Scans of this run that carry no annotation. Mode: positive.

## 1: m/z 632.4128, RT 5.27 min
159.116 → 10; 302.204 → 5; 303.197 → 5; 355.267 → 12; 356.265 → 6; 373.270 → 7; 374.274 → 4; 391.289 → 5; 410.250 → 6; 411.214 → 9; 429.231 → 21; 430.235 → 7; 446.277 → 8; 447.242 → 47; 448.242 → 17; 465.256 → 9; 605.389 → 7; 605.902 → 15; 623.437 → 5; 629.340 → 12; 630.340 → 8; 632.414 → 100

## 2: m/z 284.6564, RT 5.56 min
131.085 → 8; 181.092 → 9; 186.097 → 9; 205.106 → 11; 209.122 → 7; 214.114 → 29; 218.134 → 8; 223.117 → 55; 224.121 → 7; 232.121 → 100; 234.121 → 7; 241.126 → 80; 242.126 → 19; 249.079 → 7; 250.130 → 15; 251.127 → 8; 253.135 → 57; 257.243 → 12; 259.139 → 11; 262.141 → 32; 271.142 → 20; 272.153 → 11

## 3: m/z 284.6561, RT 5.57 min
159.113 → 14; 163.046 → 8; 165.021 → 10; 174.956 → 7; 182.077 → 11; 195.104 → 11; 201.040 → 7; 205.098 → 13; 214.111 → 61; 216.888 → 7; 223.116 → 100; 224.120 → 10; 232.120 → 77; 233.123 → 14; 241.127 → 74; 244.130 → 11; 253.137 → 33; 257.255 → 8; 259.138 → 9; 262.143 → 32; 271.146 → 23; 273.153 → 9

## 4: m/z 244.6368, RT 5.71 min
81.071 → 6; 93.071 → 5; 107.087 → 6; 131.084 → 3; 133.100 → 5; 146.106 → 5; 157.014 → 4; 157.070 → 5; 157.098 → 6; 158.089 → 4; 166.075 → 4; 171.117 → 4; 183.087 → 9; 206.113 → 14; 210.110 → 5; 215.118 → 29; 217.075 → 4; 224.124 → 56; 225.124 → 5; 233.128 → 100; 234.134 → 5; 242.134 → 92

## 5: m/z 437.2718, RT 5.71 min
159.088 → 7; 159.119 → 8; 175.112 → 6; 199.143 → 9; 213.166 → 6; 355.214 → 7; 355.260 → 100; 356.266 → 29; 357.274 → 11; 361.162 → 8; 394.154 → 7; 400.221 → 9; 400.731 → 7; 401.741 → 11; 407.192 → 10; 409.176 → 23; 409.234 → 6; 410.180 → 7; 427.198 → 14; 428.269 → 21; 435.238 → 19; 437.275 → 11

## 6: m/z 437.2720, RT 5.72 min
132.037 → 16; 167.102 → 15; 175.112 → 20; 180.104 → 24; 191.099 → 17; 213.160 → 16; 219.215 → 16; 275.203 → 15; 284.102 → 18; 305.132 → 16; 325.244 → 21; 335.188 → 37; 339.164 → 15; 354.211 → 15; 355.260 → 100; 356.266 → 27; 357.277 → 16; 427.757 → 22; 429.219 → 29; 435.235 → 49; 435.268 → 17; 437.278 → 34

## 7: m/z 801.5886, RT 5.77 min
159.116 → 6; 180.103 → 3; 195.136 → 4; 199.149 → 4; 213.162 → 3; 247.168 → 5; 261.183 → 3; 319.241 → 4; 337.250 → 8; 353.244 → 3; 355.262 → 100; 356.267 → 23; 357.278 → 6; 373.274 → 82; 374.279 → 24; 375.275 → 3; 389.268 → 10; 390.265 → 6; 391.212 → 5; 391.281 → 17; 392.287 → 5; 409.296 → 6

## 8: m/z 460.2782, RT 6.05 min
97.067 → 29; 123.118 → 46; 146.028 → 36; 158.067 → 32; 175.109 → 28; 221.150 → 38; 228.102 → 28; 301.216 → 27; 307.223 → 28; 311.202 → 30; 353.257 → 39; 354.250 → 35; 381.248 → 33; 381.269 → 39; 389.215 → 35; 407.228 → 34; 414.306 → 43; 427.291 → 28; 443.308 → 28; 457.200 → 28; 457.280 → 30; 460.275 → 100

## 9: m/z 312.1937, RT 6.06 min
81.072 → 81; 95.087 → 66; 109.101 → 81; 110.072 → 58; 121.098 → 52; 133.068 → 44; 135.085 → 36; 136.073 → 55; 147.114 → 35; 156.074 → 77; 168.172 → 38; 181.100 → 32; 205.121 → 35; 208.115 → 40; 241.125 → 44; 247.239 → 84; 263.147 → 35; 265.251 → 100; 271.119 → 47; 271.144 → 52; 280.124 → 35; 280.972 → 51

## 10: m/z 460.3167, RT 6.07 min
135.120 → 12; 145.103 → 18; 146.024 → 12; 152.051 → 12; 161.137 → 12; 199.153 → 12; 203.140 → 20; 269.144 → 12; 287.201 → 12; 314.176 → 14; 353.235 → 18; 353.258 → 27; 399.247 → 13; 414.312 → 16; 437.181 → 11; 442.282 → 12; 442.319 → 12; 444.220 → 15; 457.257 → 14; 458.219 → 11; 458.295 → 17; 460.319 → 100

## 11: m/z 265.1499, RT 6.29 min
81.078 → 34; 113.961 → 47; 114.037 → 49; 130.048 → 30; 145.113 → 33; 159.121 → 60; 161.135 → 43; 179.014 → 40; 189.064 → 30; 209.108 → 58; 215.119 → 99; 216.127 → 32; 218.110 → 32; 224.122 → 100; 225.125 → 32; 233.131 → 56; 235.109 → 40; 236.134 → 46; 243.123 → 34; 249.060 → 30; 254.146 → 40; 255.121 → 40

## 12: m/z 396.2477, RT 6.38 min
145.101 → 35; 149.095 → 18; 169.130 → 18; 211.146 → 16; 224.234 → 29; 242.245 → 43; 245.188 → 20; 255.134 → 16; 275.166 → 17; 312.198 → 18; 341.197 → 16; 344.235 → 20; 345.246 → 22; 351.271 → 16; 357.283 → 21; 358.285 → 23; 359.217 → 25; 361.233 → 36; 363.250 → 18; 377.243 → 19; 380.256 → 22; 396.248 → 100

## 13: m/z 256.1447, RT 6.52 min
81.070 → 11; 133.101 → 4; 156.074 → 4; 190.091 → 4; 191.103 → 4; 194.102 → 5; 203.067 → 4; 203.110 → 4; 206.105 → 4; 215.120 → 7; 223.108 → 4; 224.124 → 53; 225.121 → 11; 233.095 → 6; 233.130 → 100; 236.071 → 5; 236.137 → 4; 242.135 → 16; 243.126 → 7; 244.170 → 4; 245.139 → 22; 254.147 → 16

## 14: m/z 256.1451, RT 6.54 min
105.070 → 20; 124.124 → 13; 141.050 → 13; 161.075 → 14; 165.123 → 14; 171.116 → 12; 177.083 → 11; 181.052 → 14; 183.085 → 17; 197.101 → 11; 199.141 → 12; 203.098 → 11; 214.997 → 13; 224.125 → 88; 224.219 → 14; 226.119 → 14; 233.085 → 19; 233.126 → 100; 236.108 → 11; 242.142 → 28; 245.112 → 12; 245.137 → 36

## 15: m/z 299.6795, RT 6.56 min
79.053 → 11; 93.070 → 9; 185.127 → 9; 197.111 → 11; 205.109 → 11; 213.162 → 11; 215.121 → 12; 220.123 → 26; 224.129 → 14; 228.892 → 12; 229.133 → 39; 238.138 → 26; 239.145 → 9; 247.146 → 94; 256.153 → 100; 257.146 → 18; 265.154 → 79; 267.885 → 11; 277.171 → 21; 282.281 → 24; 286.170 → 15; 289.165 → 10

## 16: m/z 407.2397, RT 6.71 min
117.075 → 7; 125.057 → 7; 142.130 → 6; 143.083 → 6; 145.096 → 7; 187.139 → 7; 229.152 → 8; 235.173 → 8; 242.166 → 6; 265.166 → 10; 287.133 → 7; 319.158 → 7; 319.276 → 6; 353.073 → 6; 355.265 → 7; 357.275 → 16; 366.821 → 8; 375.296 → 11; 390.279 → 10; 405.217 → 8; 405.262 → 17; 407.238 → 100

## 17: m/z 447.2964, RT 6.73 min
95.086 → 41; 105.067 → 61; 119.086 → 33; 122.024 → 51; 135.118 → 49; 143.087 → 30; 145.101 → 44; 233.225 → 31; 285.179 → 30; 293.188 → 38; 377.241 → 30; 381.279 → 31; 383.293 → 38; 399.293 → 34; 415.318 → 61; 429.252 → 43; 430.285 → 34; 444.381 → 36; 445.255 → 72; 445.300 → 35; 445.371 → 57; 447.299 → 100

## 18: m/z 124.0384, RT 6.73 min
101.947 → 6; 124.038 → 100

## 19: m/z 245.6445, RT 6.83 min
81.069 → 15; 82.076 → 9; 138.880 → 12; 157.099 → 13; 162.140 → 8; 163.065 → 8; 171.083 → 10; 172.060 → 10; 178.092 → 16; 187.144 → 16; 213.159 → 9; 216.124 → 9; 224.026 → 9; 225.131 → 27; 231.084 → 9; 233.128 → 20; 234.135 → 100; 235.131 → 8; 237.141 → 25; 238.125 → 12; 243.069 → 8; 243.145 → 11

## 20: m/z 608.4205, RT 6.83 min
195.137 → 6; 339.265 → 4; 357.277 → 84; 358.283 → 20; 359.281 → 4; 395.225 → 5; 396.225 → 5; 413.234 → 22; 414.236 → 11; 431.244 → 37; 432.247 → 17; 447.243 → 11; 449.256 → 49; 450.253 → 6; 467.267 → 19; 468.263 → 5; 599.419 → 11; 599.917 → 8; 605.397 → 4; 606.336 → 5; 606.385 → 4; 608.420 → 100

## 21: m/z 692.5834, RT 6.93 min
252.266 → 5; 253.273 → 2; 264.264 → 6; 282.277 → 100; 283.282 → 22; 300.288 → 86; 301.292 → 16; 302.292 → 3

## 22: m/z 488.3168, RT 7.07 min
118.091 → 2; 141.076 → 2; 163.147 → 2; 179.189 → 2; 184.073 → 2; 221.151 → 2; 229.160 → 2; 248.141 → 2; 256.166 → 2; 299.258 → 3; 308.273 → 2; 328.929 → 2; 389.262 → 2; 404.239 → 2; 419.259 → 2; 454.336 → 2; 469.327 → 3; 473.306 → 3; 485.317 → 4; 486.276 → 2; 486.376 → 3; 488.316 → 100

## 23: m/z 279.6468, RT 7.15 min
97.972 → 11; 118.921 → 17; 124.040 → 15; 130.997 → 13; 136.929 → 23; 149.035 → 13; 152.999 → 12; 166.062 → 24; 167.041 → 12; 170.074 → 12; 172.951 → 20; 181.024 → 19; 184.071 → 92; 203.177 → 14; 213.164 → 13; 213.950 → 12; 231.955 → 11; 238.147 → 14; 240.097 → 100; 241.100 → 27; 271.143 → 13; 273.127 → 13

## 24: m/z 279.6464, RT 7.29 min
81.071 → 37; 104.106 → 56; 131.001 → 38; 136.931 → 75; 153.089 → 28; 154.943 → 50; 162.946 → 34; 167.046 → 30; 180.908 → 36; 184.070 → 100; 189.040 → 29; 192.953 → 53; 198.973 → 44; 199.978 → 28; 205.124 → 31; 216.972 → 69; 228.981 → 40; 237.135 → 29; 240.095 → 38; 245.983 → 29; 250.116 → 50; 271.137 → 70

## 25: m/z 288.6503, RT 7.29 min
81.070 → 50; 91.053 → 40; 104.107 → 95; 117.073 → 50; 118.921 → 36; 126.086 → 36; 131.084 → 41; 136.931 → 41; 162.949 → 69; 163.012 → 54; 165.151 → 49; 184.072 → 100; 217.982 → 37; 227.106 → 41; 231.960 → 41; 232.082 → 47; 240.094 → 53; 251.973 → 49; 267.147 → 50; 274.018 → 37; 276.018 → 42; 287.144 → 54

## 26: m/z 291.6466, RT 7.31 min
86.093 → 25; 104.105 → 20; 118.921 → 46; 124.998 → 23; 136.932 → 33; 139.033 → 17; 158.037 → 18; 162.140 → 21; 162.946 → 30; 163.014 → 29; 167.050 → 18; 180.950 → 22; 184.072 → 100; 190.127 → 20; 192.957 → 18; 198.968 → 31; 216.977 → 34; 228.979 → 44; 240.105 → 28; 255.123 → 17; 280.129 → 20; 283.143 → 25

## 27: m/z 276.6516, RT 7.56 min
104.105 → 79; 112.991 → 23; 118.918 → 100; 124.997 → 27; 153.008 → 53; 172.954 → 28; 180.052 → 42; 180.905 → 24; 180.955 → 44; 184.071 → 74; 185.080 → 26; 189.004 → 33; 193.127 → 26; 211.933 → 36; 222.941 → 24; 231.149 → 44; 231.967 → 29; 241.099 → 27; 244.018 → 26; 258.032 → 35; 259.091 → 29; 274.961 → 24

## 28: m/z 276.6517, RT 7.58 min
83.085 → 59; 85.102 → 57; 93.068 → 64; 95.085 → 61; 97.101 → 59; 112.015 → 70; 135.113 → 100; 157.026 → 52; 167.028 → 59; 184.068 → 98; 196.933 → 52; 206.920 → 86; 214.950 → 75; 217.189 → 61; 219.093 → 52; 232.948 → 59; 241.128 → 68; 244.113 → 70; 256.082 → 57; 268.072 → 73; 268.132 → 82; 275.101 → 59

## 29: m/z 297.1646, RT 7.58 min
85.099 → 36; 86.096 → 53; 95.084 → 46; 109.102 → 42; 137.135 → 34; 144.068 → 27; 184.071 → 75; 237.993 → 31; 239.236 → 100; 240.098 → 78; 256.004 → 81; 269.976 → 35; 270.968 → 46; 275.701 → 42; 276.017 → 29; 276.922 → 30; 277.154 → 85; 278.159 → 32; 284.149 → 31; 293.144 → 39; 295.112 → 44; 295.163 → 62

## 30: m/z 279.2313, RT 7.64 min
81.071 → 22; 85.103 → 10; 95.086 → 14; 99.042 → 10; 110.104 → 8; 118.921 → 11; 125.057 → 8; 143.033 → 8; 149.135 → 12; 151.147 → 10; 179.066 → 11; 180.956 → 9; 184.073 → 19; 189.160 → 13; 197.973 → 9; 209.156 → 9; 219.146 → 9; 226.124 → 8; 240.098 → 18; 243.215 → 10; 263.227 → 10; 279.230 → 100

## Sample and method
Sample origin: Mus musculus
Acquired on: maXis
Study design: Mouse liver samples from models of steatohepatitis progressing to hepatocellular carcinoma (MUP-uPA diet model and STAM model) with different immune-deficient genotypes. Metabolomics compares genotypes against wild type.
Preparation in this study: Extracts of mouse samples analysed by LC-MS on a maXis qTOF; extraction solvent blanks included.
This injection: model: MUP-uPA; genotype: wild type
Data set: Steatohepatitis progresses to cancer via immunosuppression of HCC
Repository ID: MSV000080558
